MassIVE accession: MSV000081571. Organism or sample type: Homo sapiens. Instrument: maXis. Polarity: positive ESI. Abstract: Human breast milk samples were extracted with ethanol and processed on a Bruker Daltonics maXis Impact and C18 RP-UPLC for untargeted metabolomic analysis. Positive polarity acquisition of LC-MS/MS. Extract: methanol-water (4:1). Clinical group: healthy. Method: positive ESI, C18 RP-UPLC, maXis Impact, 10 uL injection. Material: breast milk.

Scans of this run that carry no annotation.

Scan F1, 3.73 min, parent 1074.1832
156.994[6]
183.153[15]
189.126[12]
244.095[6]
286.176[100]
287.180[26]
288.185[6]
315.135[7]
385.236[7]
775.689[6]
812.925[6]
818.922[6]
868.698[6]
940.104[11]
946.101[7]
979.773[9]
1049.829[9]
1062.504[6]

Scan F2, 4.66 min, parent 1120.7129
136.076[35]
183.151[58]
211.143[47]
217.129[25]
226.117[100]
245.127[29]
268.167[36]
318.145[37]
340.160[27]
367.229[31]
410.240[49]
453.245[23]
473.246[44]
566.324[23]
578.292[22]
677.385[26]
889.550[24]
1038.040[22]

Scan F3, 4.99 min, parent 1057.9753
183.148[47]
197.128[16]
198.125[15]
211.144[40]
226.119[100]
226.154[19]
323.171[24]
327.165[20]
354.174[24]
388.173[16]
436.255[47]
440.247[14]
470.246[16]
507.222[18]
598.304[25]
624.372[18]
697.364[19]
729.403[14]

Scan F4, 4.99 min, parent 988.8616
129.101[20]
183.149[59]
198.126[30]
211.144[74]
226.119[100]
226.157[24]
245.129[32]
323.172[30]
327.164[19]
354.177[30]
436.250[39]
440.254[20]
507.220[20]
511.285[27]
598.312[18]
624.370[23]
640.373[20]
905.493[20]

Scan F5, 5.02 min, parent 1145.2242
101.072[17]
169.134[14]
183.148[52]
198.125[15]
211.144[37]
226.118[100]
245.127[18]
268.166[23]
282.178[15]
323.176[23]
324.227[18]
436.253[27]
437.261[18]
440.251[22]
473.241[19]
624.359[16]
1059.610[21]
1143.639[16]

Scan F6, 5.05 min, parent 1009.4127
110.072[16]
115.091[15]
136.076[15]
183.150[57]
198.124[17]
211.144[37]
226.119[100]
226.154[16]
233.125[16]
242.151[16]
327.170[17]
339.201[14]
388.163[17]
436.251[22]
453.254[26]
470.239[29]
533.308[15]
862.471[15]

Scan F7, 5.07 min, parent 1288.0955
110.070[22]
183.150[32]
211.144[44]
226.119[100]
227.123[21]
323.177[19]
325.225[21]
339.201[19]
342.181[22]
354.181[17]
436.256[52]
437.260[19]
440.252[24]
470.240[18]
507.228[18]
598.309[23]
624.373[23]
1016.570[18]

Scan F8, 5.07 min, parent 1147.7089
183.148[66]
198.125[34]
211.144[65]
226.119[100]
227.123[22]
268.164[28]
323.171[33]
327.171[27]
339.206[26]
410.241[24]
436.256[51]
453.243[30]
470.251[27]
480.313[21]
511.290[32]
566.324[20]
624.366[41]
1143.646[29]

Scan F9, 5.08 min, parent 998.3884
129.102[24]
183.149[62]
198.126[24]
211.145[56]
226.119[100]
226.153[15]
227.119[31]
323.176[18]
327.163[18]
339.201[16]
354.176[19]
436.256[16]
453.250[17]
509.303[15]
511.285[16]
578.327[17]
598.304[19]
624.379[14]

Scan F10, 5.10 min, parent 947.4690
115.084[22]
183.150[41]
198.124[28]
211.146[54]
217.135[18]
226.118[100]
282.184[15]
323.173[22]
324.229[17]
340.162[16]
354.174[21]
367.232[18]
410.238[22]
436.252[24]
453.244[21]
473.236[17]
578.301[18]
624.371[18]

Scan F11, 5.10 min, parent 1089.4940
183.148[44]
198.126[21]
211.145[35]
217.133[14]
226.118[100]
245.132[18]
268.164[18]
327.162[14]
340.161[15]
367.240[14]
410.241[13]
436.247[18]
453.245[15]
470.242[16]
473.242[16]
511.282[14]
579.334[13]
624.374[22]

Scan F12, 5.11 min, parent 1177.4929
115.088[21]
129.106[16]
136.075[20]
159.087[16]
169.136[14]
183.150[22]
211.144[34]
226.119[100]
260.108[15]
318.143[16]
340.183[17]
341.184[34]
436.252[22]
624.374[16]
946.536[17]
1173.260[14]
1173.559[18]
1173.702[16]

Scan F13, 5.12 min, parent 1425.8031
183.148[44]
211.144[19]
226.117[100]
227.125[15]
323.175[30]
327.166[21]
339.208[14]
408.262[20]
436.255[74]
437.260[34]
470.240[21]
511.288[33]
598.304[17]
624.377[21]
640.390[19]
697.379[15]
946.530[14]
1190.415[14]

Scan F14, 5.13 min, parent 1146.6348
169.142[17]
183.152[19]
198.122[34]
211.145[51]
212.150[15]
226.120[100]
227.124[18]
257.122[17]
323.171[28]
324.226[20]
354.179[16]
436.258[38]
453.244[39]
566.341[17]
598.300[18]
729.406[18]
1143.642[24]
1144.664[18]

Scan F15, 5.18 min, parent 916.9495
110.072[13]
183.147[40]
197.128[15]
198.125[16]
211.144[28]
226.119[100]
243.142[11]
309.161[11]
323.171[19]
327.169[11]
354.179[21]
436.255[19]
507.227[13]
511.287[24]
552.320[13]
604.337[14]
624.373[23]
697.367[18]

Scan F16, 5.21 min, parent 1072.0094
115.087[29]
183.152[40]
198.125[29]
211.145[68]
217.136[24]
226.120[100]
257.120[32]
323.175[55]
436.255[53]
444.242[25]
484.795[28]
487.275[30]
507.220[30]
511.293[27]
598.301[24]
640.380[48]
721.423[26]
1016.331[25]

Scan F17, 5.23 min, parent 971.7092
169.136[24]
183.148[33]
197.131[29]
200.144[15]
203.122[23]
211.143[45]
226.119[100]
311.206[16]
323.171[36]
327.167[23]
342.182[29]
354.175[19]
436.260[24]
511.286[23]
552.312[15]
598.290[25]
624.376[19]
836.523[15]

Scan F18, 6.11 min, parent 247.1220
133.101[8]
146.926[10]
167.027[11]
169.055[7]
169.975[7]
171.042[7]
183.011[8]
186.993[12]
211.104[29]
219.099[13]
229.113[44]
230.115[18]
233.101[7]
247.123[100]

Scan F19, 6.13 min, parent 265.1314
103.088[3]
146.993[3]
159.035[3]
165.007[3]
181.042[2]
211.099[17]
212.106[2]
229.113[21]
230.975[2]
242.868[2]
245.105[2]
247.123[62]
248.123[6]
265.132[100]

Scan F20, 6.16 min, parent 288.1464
100.041[8]
143.057[7]
156.064[8]
190.960[10]
210.086[7]
210.900[7]
211.103[13]
212.106[8]
229.113[16]
230.109[8]
247.121[84]
248.120[7]
251.113[7]
265.131[100]
266.135[12]
269.035[8]
282.149[8]
283.143[15]

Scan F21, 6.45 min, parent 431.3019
131.001[32]
149.012[57]
167.021[45]
183.175[10]
185.033[20]
203.114[26]
223.050[100]
239.131[26]
257.142[27]
275.154[84]
276.152[15]
277.163[10]
293.162[40]
294.195[25]
294.699[11]
331.176[56]
349.189[51]
350.188[14]

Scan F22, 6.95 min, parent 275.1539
105.004[1]
115.009[2]
118.083[2]
146.997[5]
151.026[2]
164.080[2]
174.089[1]
177.050[2]
180.982[1]
211.099[1]
239.131[14]
240.133[2]
243.129[2]
257.141[23]
258.146[5]
262.142[1]
273.162[2]
275.153[100]

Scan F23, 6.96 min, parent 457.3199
239.133[12]
257.143[24]
275.153[100]
276.158[13]
277.188[4]
293.163[50]
294.169[4]
311.174[6]

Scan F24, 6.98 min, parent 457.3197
239.131[13]
257.144[30]
258.149[4]
275.154[100]
276.158[10]
277.186[6]
293.164[44]
294.164[7]
311.175[8]

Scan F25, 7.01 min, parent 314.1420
95.086[9]
135.080[7]
149.056[11]
152.991[7]
165.129[7]
189.006[9]
201.131[7]
239.132[15]
245.148[10]
253.090[10]
257.141[32]
275.152[100]
276.148[14]
277.188[12]
291.128[11]
293.167[44]
294.164[14]
311.177[7]

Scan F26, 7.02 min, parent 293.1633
112.990[4]
125.023[3]
128.059[3]
130.998[3]
155.090[3]
167.062[4]
170.079[4]
238.146[3]
239.136[15]
257.144[36]
258.146[6]
275.154[100]
276.157[24]
291.084[3]
293.162[44]

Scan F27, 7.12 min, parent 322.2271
84.961[6]
99.089[4]
103.024[6]
112.028[9]
112.993[6]
118.999[5]
131.001[25]
149.013[35]
167.024[52]
185.029[6]
207.049[4]
223.050[44]
224.051[5]
267.170[11]
285.172[19]
286.178[5]
303.184[100]
304.190[13]

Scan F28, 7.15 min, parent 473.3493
112.028[70]
112.154[8]
149.014[42]
167.023[17]
217.127[57]
223.049[100]
267.163[30]
285.174[18]
285.246[8]
303.187[89]
304.192[13]
305.183[13]
321.201[15]
322.224[27]
323.909[8]
339.215[11]
359.211[34]
377.222[52]

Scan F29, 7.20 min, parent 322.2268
112.027[8]
120.977[7]
131.001[35]
149.012[47]
167.024[51]
169.017[9]
185.032[9]
223.050[46]
237.059[7]
267.161[39]
283.157[9]
285.175[39]
286.176[21]
299.133[17]
301.172[6]
303.184[100]
304.195[14]
307.173[8]

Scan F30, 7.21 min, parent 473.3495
112.029[17]
121.034[8]
131.003[17]
149.013[25]
167.023[33]
217.128[36]
223.049[100]
224.051[12]
226.133[9]
267.163[21]
285.172[28]
303.183[73]
304.189[17]
321.199[19]
322.225[41]
322.727[24]
359.209[55]
377.221[39]
